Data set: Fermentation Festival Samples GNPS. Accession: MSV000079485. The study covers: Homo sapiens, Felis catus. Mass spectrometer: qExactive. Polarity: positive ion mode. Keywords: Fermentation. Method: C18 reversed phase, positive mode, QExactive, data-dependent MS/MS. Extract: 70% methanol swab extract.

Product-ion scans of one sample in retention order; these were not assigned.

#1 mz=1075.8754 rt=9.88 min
minor (10-30%)	171.013, 197.011, 198.991, 232.997, 240.983, 254.963, 254.999, 267.090, 281.105, 283.084, 297.100, 325.075
major (30-70%)	213.007, 214.986, 247.011, 601.484, 769.671
dominant (70-100%)	229.001

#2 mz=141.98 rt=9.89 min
trace (0-10%)	100.957, 101.071, 111.092, 112.087, 124.087, 131.974
minor (10-30%)	100.087, 113.964, 125.108
major (30-70%)	118.967
dominant (70-100%)	100.051

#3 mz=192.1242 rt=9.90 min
trace (0-10%)	105.048, 108.056, 122.071, 124.087, 125.082, 133.076, 136.087
minor (10-30%)	109.076, 111.079, 112.087, 134.071, 149.082, 150.102, 152.105, 175.097
major (30-70%)	110.072, 151.098
dominant (70-100%)	192.124

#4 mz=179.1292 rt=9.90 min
trace (0-10%)	110.072, 111.092, 120.056, 136.087, 138.102, 161.082, 162.103
minor (10-30%)	179.129
dominant (70-100%)	137.082

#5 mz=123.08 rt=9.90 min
trace (0-10%)	123.117
minor (10-30%)	123.066
dominant (70-100%)	123.079, 123.092

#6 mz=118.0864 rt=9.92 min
minor (10-30%)	100.112
dominant (70-100%)	118.086

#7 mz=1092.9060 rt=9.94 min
trace (0-10%)	435.280
minor (10-30%)	171.014, 197.011, 232.995, 247.012, 255.000, 267.090, 281.105, 283.084, 297.101, 325.077, 339.092, 433.298
major (30-70%)	213.006, 214.986, 769.673
dominant (70-100%)	229.001, 601.486

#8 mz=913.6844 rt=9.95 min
trace (0-10%)	109.101, 121.101, 256.977, 268.977, 270.993, 274.987, 319.223, 325.077, 597.484, 617.452, 619.470
minor (10-30%)	240.982, 254.964, 254.998
major (30-70%)	317.208, 633.448, 635.464
dominant (70-100%)	913.686

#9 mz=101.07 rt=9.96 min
trace (0-10%)	100.067
minor (10-30%)	101.079
major (30-70%)	101.035, 101.108
dominant (70-100%)	101.071

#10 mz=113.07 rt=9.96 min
trace (0-10%)	113.024
minor (10-30%)	113.060
major (30-70%)	113.071
dominant (70-100%)	113.090, 113.107

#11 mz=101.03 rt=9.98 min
minor (10-30%)	101.079, 101.108
major (30-70%)	101.035
dominant (70-100%)	101.071

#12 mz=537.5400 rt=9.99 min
minor (10-30%)	281.295, 299.305
dominant (70-100%)	282.279

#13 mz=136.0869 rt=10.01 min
trace (0-10%)	107.060, 108.056, 108.090, 109.011, 114.886, 119.061, 121.064, 121.089
major (30-70%)	109.076
dominant (70-100%)	136.087

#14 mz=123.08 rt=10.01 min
trace (0-10%)	123.117
dominant (70-100%)	123.080, 123.092

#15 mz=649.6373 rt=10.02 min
trace (0-10%)	237.976, 262.000, 262.227, 263.237, 397.023
minor (10-30%)	109.102, 299.305, 309.325
major (30-70%)	281.295, 327.336
dominant (70-100%)	282.279, 310.310

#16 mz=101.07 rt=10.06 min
minor (10-30%)	101.079, 101.108
major (30-70%)	101.035
dominant (70-100%)	101.071

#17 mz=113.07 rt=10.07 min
minor (10-30%)	113.060, 113.084
major (30-70%)	113.071
dominant (70-100%)	113.090, 113.107

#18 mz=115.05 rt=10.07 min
trace (0-10%)	103.908
dominant (70-100%)	115.051

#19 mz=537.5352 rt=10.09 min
minor (10-30%)	281.295, 299.305
dominant (70-100%)	282.279

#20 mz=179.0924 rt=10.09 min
trace (0-10%)	110.071, 120.056, 136.087, 138.066, 138.102, 161.082, 162.102
minor (10-30%)	179.093
dominant (70-100%)	137.082

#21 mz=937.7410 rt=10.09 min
trace (0-10%)	197.012, 198.991, 230.982, 232.996, 247.011, 248.991, 321.239, 337.233, 377.266, 601.480, 607.400, 655.490, 656.495
minor (10-30%)	213.006, 214.986
major (30-70%)	229.001, 657.506
dominant (70-100%)	937.741

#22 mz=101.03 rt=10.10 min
minor (10-30%)	101.079
major (30-70%)	101.035, 101.108
dominant (70-100%)	101.071

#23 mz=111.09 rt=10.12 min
trace (0-10%)	110.071, 111.056, 111.068
dominant (70-100%)	111.092

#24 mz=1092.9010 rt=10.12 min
trace (0-10%)	197.011, 232.996, 240.983, 254.961, 254.999, 297.101, 299.080, 1042.919
minor (10-30%)	171.013, 247.012, 267.088, 283.083
major (30-70%)	213.006, 214.986, 281.105, 769.672
dominant (70-100%)	229.001, 601.485

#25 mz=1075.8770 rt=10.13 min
trace (0-10%)	198.990, 240.984
minor (10-30%)	197.012, 232.996, 254.963, 254.998, 267.089, 281.105, 283.085, 297.101, 325.075
major (30-70%)	171.014, 213.007, 214.986, 247.011, 601.484, 769.676
dominant (70-100%)	229.001

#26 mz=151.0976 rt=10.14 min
trace (0-10%)	105.070, 109.065, 109.076, 109.102, 133.101
minor (10-30%)	107.086, 124.087, 134.071
major (30-70%)	110.072, 111.079
dominant (70-100%)	151.098

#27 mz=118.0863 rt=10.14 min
minor (10-30%)	100.113
dominant (70-100%)	118.086

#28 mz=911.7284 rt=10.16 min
trace (0-10%)	319.225, 336.222, 337.230, 416.924, 599.465, 632.498, 654.478
minor (10-30%)	655.490
major (30-70%)	631.491
dominant (70-100%)	911.728

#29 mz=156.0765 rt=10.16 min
minor (10-30%)	114.066, 139.074, 156.080
dominant (70-100%)	110.072

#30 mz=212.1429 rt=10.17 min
trace (0-10%)	170.190
minor (10-30%)	120.081, 181.101
dominant (70-100%)	212.143
